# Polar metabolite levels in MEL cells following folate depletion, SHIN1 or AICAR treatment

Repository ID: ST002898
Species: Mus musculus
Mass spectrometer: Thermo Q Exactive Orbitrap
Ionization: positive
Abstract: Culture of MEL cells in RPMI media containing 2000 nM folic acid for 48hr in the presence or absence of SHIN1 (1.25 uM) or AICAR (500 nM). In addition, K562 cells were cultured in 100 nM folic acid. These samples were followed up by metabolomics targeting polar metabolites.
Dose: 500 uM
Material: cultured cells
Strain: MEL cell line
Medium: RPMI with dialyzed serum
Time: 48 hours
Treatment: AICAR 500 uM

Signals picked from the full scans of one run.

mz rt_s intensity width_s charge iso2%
167.045 134 8.6e5 7 - -
132.066 134 8.4e5 7 - -
197.092 134 8.2e5 10 - -
135.102 134 7.3e5 4 - -
264.071 134 5.8e5 5 - -
267.119 134 5.3e5 6 - -
534.313 134 4.8e5 5 - -
266.223 134 4.7e5 10 - -
146.093 134 4.4e5 10 - -
238.130 134 4.1e5 7 - -
200.093 134 4.1e5 6 - -
313.103 134 4.0e5 7 - -
154.134 134 3.9e5 6 - -
285.061 134 3.5e5 4 - -
255.135 134 3.5e5 4 - -
272.259 134 3.4e5 9 - -
384.223 134 3.4e5 4 - -
252.145 134 3.0e5 6 - -
285.146 134 2.7e5 6 - -
428.249 134 2.7e5 10 - -
424.126 135 2.2e6 4 1 -
160.061 135 2.1e6 7 - -
189.087 135 1.9e6 6 - -
187.072 135 1.9e6 10 - -
232.082 135 1.8e6 26 - -
192.160 135 1.8e6 7 - -
213.051 135 1.5e6 9 - -
266.124 135 1.2e6 6 - -
156.066 135 1.0e6 7 - -
102.055 135 9.9e5 11 - -
216.087 135 9.8e5 13 - -
148.097 135 9.2e5 7 - -
204.087 135 9.1e5 10 - -
272.125 135 8.4e5 6 - -
232.119 135 8.0e5 20 - -
446.260 135 7.7e5 4 - -
118.050 135 7.5e5 6 - -
263.124 135 7.2e5 4 - -
304.103 135 7.1e5 5 - -
242.103 135 6.9e5 6 - -
